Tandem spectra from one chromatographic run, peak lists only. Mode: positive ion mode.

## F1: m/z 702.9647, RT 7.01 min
-----
89.0631=58
121.0685=26
133.0899=100
144.0811=25
166.0963=33
177.1173=58
247.2128=60
291.2398=46
407.2160=24
451.2428=20
-----

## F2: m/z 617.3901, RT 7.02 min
-----
89.0624=7
121.0675=5
133.0892=11
247.2120=7
478.0016=7
540.0192=18
558.0309=8
614.3776=13
614.8804=8
617.3870=100
-----

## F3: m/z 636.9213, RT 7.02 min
-----
89.0626=65
121.0680=37
133.0893=100
144.0813=37
177.1164=44
247.2114=69
291.2387=42
337.1120=49
407.2121=27
633.4346=44
-----

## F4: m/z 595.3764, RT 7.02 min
-----
89.0626=6
121.0675=5
133.0892=11
177.1167=5
247.2114=7
451.2427=4
592.3650=12
592.8646=9
593.3697=4
595.3730=100
-----

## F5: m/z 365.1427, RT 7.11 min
-----
81.0710=7
89.0607=8
123.1175=5
153.1293=6
241.2215=8
243.1024=7
353.2061=12
354.2088=6
365.1431=100
-----

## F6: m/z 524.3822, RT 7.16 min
-----
86.0987=5
104.1092=24
125.0022=5
184.0768=100
185.0798=6
341.3117=12
506.3701=5
524.3832=23
-----

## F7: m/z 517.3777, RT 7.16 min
-----
89.0626=4
121.0675=1
124.0827=2
133.0887=6
144.0809=1
177.1164=3
375.2053=1
515.3257=3
515.3723=3
517.3814=100
-----

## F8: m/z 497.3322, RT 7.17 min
-----
89.0620=8
102.0700=3
133.0881=10
144.0813=3
177.1151=5
241.2213=10
494.3237=20
494.8253=13
495.3250=7
497.3308=100
-----

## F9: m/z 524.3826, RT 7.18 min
-----
86.0986=4
104.1095=23
125.0023=7
184.0771=100
185.0795=6
258.1143=3
341.3136=12
506.3699=4
521.3199=3
524.3822=20
-----

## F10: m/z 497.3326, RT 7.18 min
-----
89.0625=6
133.0882=8
144.0809=3
166.0945=2
177.1150=5
241.2204=9
494.3220=21
494.8231=15
495.3288=7
497.3316=100
-----

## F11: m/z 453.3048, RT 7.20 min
-----
85.1032=4
89.0624=20
133.0888=16
177.1156=7
241.2208=11
251.0862=7
450.2947=57
450.7989=33
451.2945=12
453.3037=100
-----

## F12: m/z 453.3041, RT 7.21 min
-----
89.0631=13
133.0892=15
177.1155=6
241.2201=5
277.1014=5
428.2804=5
450.2938=52
450.7958=35
451.2960=11
453.3028=100
-----

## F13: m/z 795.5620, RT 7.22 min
-----
89.0618=1
133.0883=1
177.1160=1
792.6122=1
793.5453=2
795.5612=100
-----

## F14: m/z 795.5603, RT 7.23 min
-----
89.0615=1
133.0880=1
177.1152=1
792.6076=1
793.5440=1
795.5604=100
-----

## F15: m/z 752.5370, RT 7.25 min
-----
749.5151=3
752.5373=100
-----

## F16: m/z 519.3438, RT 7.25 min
-----
89.0626=5
133.0886=8
144.0797=3
177.1157=6
184.0756=4
516.3358=17
516.8382=10
517.3807=71
519.3430=100
-----

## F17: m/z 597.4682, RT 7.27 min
-----
85.1039=17
89.0620=71
117.0930=8
133.0880=100
149.0626=12
163.0777=9
177.1154=44
233.0821=11
381.1024=12
595.3932=22
-----

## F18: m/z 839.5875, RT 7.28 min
-----
89.0616=1
133.0881=2
177.1143=1
835.6415=1
836.6409=1
837.5753=1
839.5877=100
-----

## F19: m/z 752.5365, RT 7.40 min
-----
751.5335=100
752.5367=38
-----

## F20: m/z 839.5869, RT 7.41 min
-----
89.0616=1
133.0882=1
177.1157=1
835.6323=1
836.6359=1
839.5878=100
-----

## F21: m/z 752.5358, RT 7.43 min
-----
751.5326=100
752.5357=38
-----

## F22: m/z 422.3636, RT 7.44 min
-----
71.0873=16
85.1038=31
89.0621=100
133.0879=86
134.0909=8
177.1143=14
195.1263=16
239.1533=20
274.1859=19
355.2226=10
-----

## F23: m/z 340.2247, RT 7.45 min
-----
105.0354=26
163.0312=13
163.0784=19
207.0562=17
233.0742=19
251.0846=25
277.1008=18
318.2108=14
321.1281=12
340.2251=100
-----

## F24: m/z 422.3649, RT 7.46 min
-----
85.1036=3
89.0620=12
133.0884=9
134.9872=10
152.9969=37
162.9818=30
180.9926=100
181.9970=4
199.0042=16
239.1516=4
-----

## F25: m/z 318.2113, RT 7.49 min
-----
105.0359=18
149.0623=26
150.0667=23
161.0674=22
163.0303=18
207.0568=36
233.0729=28
251.0841=48
277.0989=29
318.2110=100
-----

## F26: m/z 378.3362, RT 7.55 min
-----
71.0875=15
85.1035=25
89.0622=100
133.0891=66
145.1029=11
147.1186=15
151.0988=11
159.1191=24
177.1158=12
195.1265=33
-----

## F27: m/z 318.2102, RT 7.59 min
-----
149.0619=40
150.0657=33
161.0675=25
163.0310=22
183.0805=20
207.0576=40
233.0718=31
251.0834=51
277.1009=28
318.2117=100
-----

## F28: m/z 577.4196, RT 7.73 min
-----
397.3521=42
398.3553=13
575.4213=100
577.4279=7
-----

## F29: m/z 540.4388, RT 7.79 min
-----
89.0622=5
102.0931=8
123.1184=17
133.0878=9
283.2660=27
284.2715=6
340.3256=100
341.3299=28
366.3408=6
540.4343=28
-----

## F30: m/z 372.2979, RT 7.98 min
-----
87.0287=10
115.0221=6
149.0562=4
240.2711=100
241.2739=12
298.2760=6
326.2967=4
369.3069=6
370.3031=15
372.2968=7
-----

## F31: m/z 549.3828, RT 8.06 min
-----
121.1036=1
201.1129=1
337.1101=5
338.1123=1
381.1954=1
546.3585=2
546.4138=16
547.3685=5
547.4120=7
549.3837=100
-----

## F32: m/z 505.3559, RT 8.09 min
-----
109.1049=1
125.0963=1
337.1639=2
377.1956=1
465.3398=1
501.3763=1
502.3871=28
503.3856=10
505.3561=100
-----

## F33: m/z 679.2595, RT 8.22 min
-----
337.1078=39
338.1130=8
365.1394=100
366.1420=19
367.1417=3
677.4310=4
-----

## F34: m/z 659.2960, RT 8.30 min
-----
133.0863=1
582.2548=1
583.2599=2
638.3075=1
639.3206=4
640.3140=1
656.4661=1
657.3719=2
657.4609=16
659.2955=100
-----

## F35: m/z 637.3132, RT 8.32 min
-----
106.0660=9
147.1176=8
174.0594=12
337.0266=28
393.0903=39
525.1871=35
526.1890=11
581.2495=100
582.2534=32
637.3131=37
-----

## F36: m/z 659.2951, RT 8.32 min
-----
496.4395=1
534.4122=4
582.2576=1
583.2515=2
639.3187=3
657.3553=1
657.4620=27
659.2961=100
-----

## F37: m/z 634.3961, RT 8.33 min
-----
106.0665=11
147.1188=8
174.0588=19
333.0927=13
337.0262=25
393.0899=41
525.1854=34
526.1910=8
581.2491=100
582.2524=20
-----

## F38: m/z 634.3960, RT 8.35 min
-----
106.0658=24
174.0595=36
333.0952=29
337.0276=28
393.0911=36
525.1870=31
581.2480=100
582.2535=17
631.4462=69
632.4503=25
-----

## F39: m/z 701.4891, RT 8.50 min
-----
133.0868=2
184.0736=3
309.2867=2
310.2861=5
365.1274=2
542.4530=2
625.3588=2
698.4875=2
699.4817=5
701.4890=100
-----

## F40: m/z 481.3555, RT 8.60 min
-----
97.1008=5
107.0875=7
125.0970=8
139.0763=7
189.1128=7
195.1118=7
478.3416=8
479.3418=17
479.3979=9
481.3542=100
-----

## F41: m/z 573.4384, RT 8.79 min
-----
83.0870=2
149.0611=2
261.1090=2
337.1084=7
365.1360=3
411.3610=4
571.4127=4
571.4413=4
573.4377=100
-----

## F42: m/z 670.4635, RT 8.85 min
-----
117.0897=2
175.1337=4
389.2539=3
407.2093=4
447.2981=2
505.3417=3
563.3795=3
621.4272=2
667.5145=5
670.4645=100
-----

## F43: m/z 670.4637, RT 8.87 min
-----
117.0915=3
186.1251=3
389.2471=3
407.2072=8
447.2911=3
563.3783=3
667.4174=3
667.4672=4
667.5210=5
670.4635=100
-----

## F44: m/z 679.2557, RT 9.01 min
-----
87.0446=3
117.0911=4
337.1061=46
338.1093=9
365.1384=100
366.1414=20
677.4729=4
-----

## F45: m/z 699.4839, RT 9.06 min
-----
117.0923=3
175.1335=2
184.0744=9
389.2506=3
447.2960=4
505.3390=3
563.3766=2
621.4193=2
697.4585=2
699.4839=100
-----

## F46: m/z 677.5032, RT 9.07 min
-----
99.0812=4
108.0878=3
117.0915=5
337.1074=51
338.1117=6
365.1381=100
366.1435=19
675.4608=7
-----

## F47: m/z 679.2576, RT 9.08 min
-----
175.1352=3
337.1072=51
338.1107=10
365.1382=100
366.1416=27
367.1452=3
677.4617=5
-----

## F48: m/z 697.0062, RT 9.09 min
-----
115.0761=33
175.1340=28
186.1251=25
233.1771=26
389.2522=26
447.2881=35
563.3804=28
693.4622=72
694.4606=100
695.4893=40
-----

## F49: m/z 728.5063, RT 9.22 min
-----
117.0912=4
389.2523=4
447.2967=5
505.3391=4
563.3785=3
621.4241=3
725.4973=4
725.8441=4
726.1718=3
728.5055=100
-----

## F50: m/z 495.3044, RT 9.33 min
-----
184.0771=5
495.3007=100
-----

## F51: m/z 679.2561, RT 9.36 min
-----
184.0741=9
337.1058=43
338.1106=11
365.1383=100
366.1412=24
-----

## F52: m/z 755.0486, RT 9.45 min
-----
117.0921=100
175.1330=64
186.1243=41
233.1767=38
389.2524=71
447.2968=64
505.3388=79
563.3813=71
621.4230=50
679.4673=41
-----

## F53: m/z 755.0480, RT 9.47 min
-----
117.0922=100
175.1340=71
186.1244=45
313.1985=46
389.2541=69
447.2955=80
505.3360=82
563.3794=52
621.4213=60
737.5065=45
-----

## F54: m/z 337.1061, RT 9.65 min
-----
335.1856=5
337.1058=100
-----

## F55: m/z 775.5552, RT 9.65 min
-----
117.0913=100
157.1225=34
175.1327=74
233.1758=41
389.2531=57
447.2960=69
505.3368=54
563.3802=51
621.4191=53
737.5115=34
-----

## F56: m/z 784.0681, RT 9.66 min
-----
117.0918=95
157.1050=59
175.1338=100
186.1247=58
389.2527=89
447.2950=92
505.3356=90
563.3822=88
621.4242=84
679.4614=71
-----

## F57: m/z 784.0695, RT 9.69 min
-----
117.0913=96
175.1340=66
186.1243=61
389.2545=100
447.2972=87
505.3397=87
563.3776=70
621.4252=100
679.4645=49
737.5060=58
-----

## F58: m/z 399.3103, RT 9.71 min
-----
115.9635=7
116.9755=7
149.9845=5
268.2994=11
396.3601=5
397.2896=10
397.4667=5
399.3114=100
-----

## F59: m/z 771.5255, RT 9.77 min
-----
87.0457=6
115.0757=6
117.0929=5
233.1753=6
447.2957=5
737.5263=5
769.4377=5
769.5221=4
769.8571=4
771.5266=100
-----

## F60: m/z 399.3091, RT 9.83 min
-----
115.9640=12
133.9720=4
149.9864=4
161.1325=4
163.0738=5
268.3011=12
377.7603=4
396.4612=5
397.3822=5
399.3088=100
-----

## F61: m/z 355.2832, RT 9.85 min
-----
81.0721=5
355.2843=100
-----

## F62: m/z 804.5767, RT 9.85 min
-----
117.0911=100
157.1220=41
175.1347=88
389.2511=58
447.2936=82
505.3364=50
563.3792=64
621.4224=61
679.4658=52
737.5082=38
-----

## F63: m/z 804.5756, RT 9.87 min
-----
117.0919=100
157.1223=51
175.1334=95
389.2530=92
447.2952=76
505.3346=71
563.3788=80
621.4263=64
679.4686=63
737.5038=62
-----

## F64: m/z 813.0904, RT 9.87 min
-----
117.0910=100
175.1341=86
186.1254=73
233.1758=60
389.2508=62
447.2924=82
505.3385=84
563.3827=89
621.4203=80
679.4636=66
-----

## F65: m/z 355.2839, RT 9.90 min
-----
176.9849=5
203.0244=7
355.2817=100
-----

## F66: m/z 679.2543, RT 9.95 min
-----
264.2696=4
337.1066=42
338.1102=9
365.1378=100
366.1401=21
367.1458=4
-----

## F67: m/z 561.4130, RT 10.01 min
-----
117.0896=5
250.2508=4
262.2556=18
263.2571=6
281.2675=4
310.3117=4
559.4031=6
561.4153=100
-----

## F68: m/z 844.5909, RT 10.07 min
-----
117.0907=5
175.1330=6
389.2509=6
447.2914=8
505.3360=6
563.3811=7
621.4210=10
679.4632=8
737.5084=6
844.5900=100
-----

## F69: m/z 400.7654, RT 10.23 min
-----
105.0334=70
115.9638=100
116.9724=74
163.0747=89
177.9804=42
-----

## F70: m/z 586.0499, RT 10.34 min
-----
174.0713=9
252.2698=13
264.2687=100
265.2733=18
282.2802=19
455.9916=9
558.0163=80
559.0225=15
582.9114=13
586.0500=23
-----

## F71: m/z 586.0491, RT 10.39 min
-----
252.2707=5
264.2694=100
265.2710=14
282.2805=16
455.9858=7
475.9938=7
557.9490=4
558.0186=63
568.5337=4
586.0508=22
-----

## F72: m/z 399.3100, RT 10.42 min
-----
105.0346=7
115.9653=11
144.1394=10
147.1163=8
157.1016=5
396.4229=28
397.2628=8
397.3456=63
397.4264=10
399.3088=100
-----

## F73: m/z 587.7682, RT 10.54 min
-----
87.0463=8
99.0810=9
115.0756=14
117.0906=15
157.1228=8
264.2688=10
475.9995=12
558.0194=100
559.0195=8
586.0500=40
-----

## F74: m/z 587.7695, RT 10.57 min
-----
117.0914=9
252.2651=13
264.2690=100
265.2714=22
282.2806=18
455.9887=13
475.9954=11
558.0181=97
559.0222=11
586.0493=47
-----

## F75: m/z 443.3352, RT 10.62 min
-----
97.0285=5
389.1708=4
443.3348=100
-----

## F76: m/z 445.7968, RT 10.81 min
-----
179.0659=5
259.0349=5
315.0959=10
389.1785=10
443.3363=100
-----

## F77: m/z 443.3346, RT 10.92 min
-----
179.0679=6
315.1009=8
371.1609=4
389.1643=5
441.3253=7
443.3370=100
-----

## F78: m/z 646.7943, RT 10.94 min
-----
174.0715=48
186.1254=50
337.1052=100
380.2467=65
389.2509=64
438.2938=64
447.2964=99
505.3364=92
563.3795=62
621.4240=87
-----

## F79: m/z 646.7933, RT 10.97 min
-----
117.0924=62
203.0938=63
337.1082=88
389.2519=88
438.2939=54
447.2928=100
467.3112=68
505.3406=86
563.3792=59
621.4213=67
-----

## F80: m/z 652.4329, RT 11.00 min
-----
174.0728=19
232.1144=26
261.1403=15
307.1075=14
337.1057=100
338.1099=26
563.3802=16
648.7787=29
649.1124=42
649.4510=21
-----

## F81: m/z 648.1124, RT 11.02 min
-----
117.0921=10
155.0802=10
174.0735=19
203.0917=17
232.1149=17
337.1060=41
447.2920=14
563.3804=10
621.4207=9
648.1118=100
-----

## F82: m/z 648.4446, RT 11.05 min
-----
117.0923=9
155.0799=8
203.0923=8
337.1071=24
380.2481=8
447.2943=11
505.3374=8
563.3749=9
621.4208=9
648.4467=100
-----

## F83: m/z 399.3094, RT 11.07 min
-----
107.0885=5
115.9659=13
133.9736=8
147.1188=5
396.4218=35
397.4265=35
399.3093=100
-----

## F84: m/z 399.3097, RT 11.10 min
-----
97.1030=3
115.9630=5
116.9711=6
133.9731=4
396.4231=28
397.2950=4
397.4232=16
399.3103=100
-----

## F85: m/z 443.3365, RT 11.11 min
-----
179.0676=6
259.0341=9
315.0993=6
333.1102=8
389.1732=9
443.3367=100
-----

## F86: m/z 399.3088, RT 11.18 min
-----
115.9643=11
116.9728=5
133.9760=4
396.4217=5
399.3093=100
-----

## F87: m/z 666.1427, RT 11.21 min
-----
175.1343=47
389.2548=91
409.2694=55
438.2911=52
447.2930=100
496.3319=49
505.3394=63
525.3530=50
563.3798=59
621.4241=90
-----

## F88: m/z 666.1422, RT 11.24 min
-----
175.1341=45
389.2502=58
409.2682=76
438.2904=56
447.2951=100
467.3106=65
496.3299=51
505.3338=80
563.3820=45
621.4218=63
-----

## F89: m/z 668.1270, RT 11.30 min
-----
380.2463=12
389.2525=17
409.2715=10
438.2895=17
447.2945=14
496.3334=12
505.3354=17
563.3787=11
621.4192=13
668.1268=100
-----

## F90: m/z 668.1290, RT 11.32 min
-----
117.0906=11
351.2269=12
380.2451=11
389.2520=11
409.2692=12
438.2886=10
447.2931=17
505.3386=16
621.4220=13
668.1292=100
-----

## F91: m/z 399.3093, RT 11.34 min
-----
115.9647=14
116.9718=6
117.9592=5
135.9680=7
248.0773=6
324.6544=5
352.6808=19
353.1744=9
397.2944=5
399.3076=100
-----

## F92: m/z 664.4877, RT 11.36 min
-----
117.0907=68
380.2468=58
389.2509=49
409.2745=56
447.2935=100
496.3355=52
505.3323=81
525.3463=39
563.3784=57
621.4213=60
-----

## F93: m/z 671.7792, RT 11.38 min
-----
174.0748=8
203.0937=15
232.1094=8
307.1065=9
423.1877=10
667.7939=24
668.1299=100
668.4611=94
668.7960=46
669.1321=14
-----

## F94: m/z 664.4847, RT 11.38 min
-----
233.1776=53
380.2495=63
409.2695=49
438.2893=72
447.2970=78
467.3127=61
496.3295=82
505.3397=62
563.3768=100
621.4153=67
-----

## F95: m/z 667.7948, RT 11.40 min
-----
175.1311=5
380.2467=5
389.2534=7
438.2878=7
447.2931=8
467.3138=6
505.3373=6
563.3787=6
621.4295=8
667.7937=100
-----

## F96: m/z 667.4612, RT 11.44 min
-----
117.0894=7
175.1337=6
186.1234=8
389.2519=8
447.2871=6
467.3095=7
505.3267=5
563.3822=6
621.4166=7
667.4612=100
-----

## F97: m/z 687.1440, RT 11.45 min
-----
117.0928=9
389.2530=12
438.2912=10
447.2944=15
467.3089=11
496.3362=8
505.3390=8
563.3772=10
679.4695=10
687.1393=100
-----

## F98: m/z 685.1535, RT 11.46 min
-----
175.1333=62
380.2422=74
389.2454=68
409.2713=55
438.2884=55
447.2929=100
467.3114=76
496.3283=70
505.3389=67
679.4655=94
-----

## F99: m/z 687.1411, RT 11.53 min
-----
380.2466=6
438.2903=7
447.2964=10
467.3116=6
496.3328=6
505.3379=6
563.3799=6
621.4224=7
679.4635=9
687.1414=100
-----

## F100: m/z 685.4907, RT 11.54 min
-----
117.0926=59
175.1335=56
380.2502=61
389.2535=55
409.2686=51
438.2880=60
447.2950=100
505.3343=76
563.3820=51
679.4635=73
-----

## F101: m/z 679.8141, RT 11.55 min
-----
117.0925=27
337.1060=53
365.1356=100
366.1401=19
389.2528=17
409.2691=24
447.2914=28
496.3358=18
505.3289=17
621.4165=18
-----

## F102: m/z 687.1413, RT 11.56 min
-----
380.2469=7
389.2539=8
409.2677=7
438.2897=9
447.2930=10
505.3362=7
563.3745=7
621.4193=7
679.4600=8
687.1410=100
-----

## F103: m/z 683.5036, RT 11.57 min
-----
117.0922=59
175.1333=63
409.2692=80
438.2890=86
447.2963=97
467.3107=79
505.3381=79
563.3815=100
621.4193=93
679.4607=60
-----

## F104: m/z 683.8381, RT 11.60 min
-----
117.0909=50
389.2512=96
409.2686=83
438.2882=90
447.2951=71
467.3047=68
505.3367=100
563.3761=47
621.4196=68
679.4630=99
-----

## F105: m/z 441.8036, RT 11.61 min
-----
115.9646=100
179.0649=59
259.0373=38
315.0946=43
333.0960=50
389.1731=72
-----

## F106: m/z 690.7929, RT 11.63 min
-----
174.0689=3
563.3794=3
679.4631=4
686.8072=8
687.1403=93
687.4756=100
687.8105=66
688.1464=22
688.4802=12
-----

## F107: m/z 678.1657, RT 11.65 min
-----
117.0904=15
337.1058=64
365.1384=100
366.1408=19
389.2535=12
409.2674=18
438.2892=14
447.2928=20
467.8121=12
496.3319=14
-----

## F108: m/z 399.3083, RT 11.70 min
-----
109.1037=3
115.9633=11
116.9732=7
117.9579=6
133.9748=3
161.1339=6
181.0544=4
399.3093=100
-----

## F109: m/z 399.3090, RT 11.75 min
-----
109.0993=3
115.9655=11
116.9709=3
117.9595=3
133.1005=4
133.9729=4
147.1146=5
161.1337=7
175.1468=3
399.3089=100
-----

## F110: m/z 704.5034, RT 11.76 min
-----
117.0900=15
157.1084=10
186.1248=14
365.1373=100
389.2515=23
409.2610=11
447.2919=12
467.3082=20
496.3283=15
525.3516=14
-----

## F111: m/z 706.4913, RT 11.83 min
-----
365.1369=20
366.1413=5
389.2503=5
409.2696=6
438.2929=5
467.8116=5
621.4204=6
679.4584=6
680.4671=5
706.4895=100
-----

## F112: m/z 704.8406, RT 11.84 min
-----
117.0923=31
365.1383=100
409.2693=29
438.2882=42
438.7902=26
447.2893=28
496.3274=25
505.3384=30
563.3752=24
621.4216=33
-----

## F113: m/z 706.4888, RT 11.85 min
-----
365.1364=18
380.2500=5
389.2530=6
409.2701=6
438.2890=7
447.2947=7
467.3081=7
505.3374=6
679.4656=5
706.4892=100
-----

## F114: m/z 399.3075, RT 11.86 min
-----
115.9644=13
116.9716=3
397.2940=5
399.3094=100
-----

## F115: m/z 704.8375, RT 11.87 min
-----
365.1356=100
389.2523=35
409.2700=39
438.2880=29
447.2953=46
467.3108=43
467.8111=29
496.3318=40
505.3345=37
679.4631=35
-----

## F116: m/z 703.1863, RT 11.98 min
-----
365.1352=100
389.2541=74
409.2679=67
438.2880=83
447.2943=93
467.3096=97
505.3336=57
563.3767=66
621.4205=59
679.4611=72
-----

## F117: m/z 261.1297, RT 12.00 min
-----
115.9639=6
133.9754=7
152.9874=9
170.9930=13
194.0155=7
210.8846=14
228.8938=25
229.8916=6
246.9042=6
261.1309=100
-----

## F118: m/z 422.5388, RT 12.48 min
-----
98.9762=10
116.9842=10
131.0005=72
149.0126=100
152.9942=10
167.0227=48
180.9901=13
269.9318=11
413.9767=13
415.9716=11
-----

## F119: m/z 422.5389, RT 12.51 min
-----
98.9766=12
116.9859=9
131.0012=78
149.0116=100
152.9974=12
167.0201=48
180.9880=22
289.9454=11
393.9679=15
415.9737=9
-----

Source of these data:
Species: Homo sapiens
MS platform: maXis
Preparation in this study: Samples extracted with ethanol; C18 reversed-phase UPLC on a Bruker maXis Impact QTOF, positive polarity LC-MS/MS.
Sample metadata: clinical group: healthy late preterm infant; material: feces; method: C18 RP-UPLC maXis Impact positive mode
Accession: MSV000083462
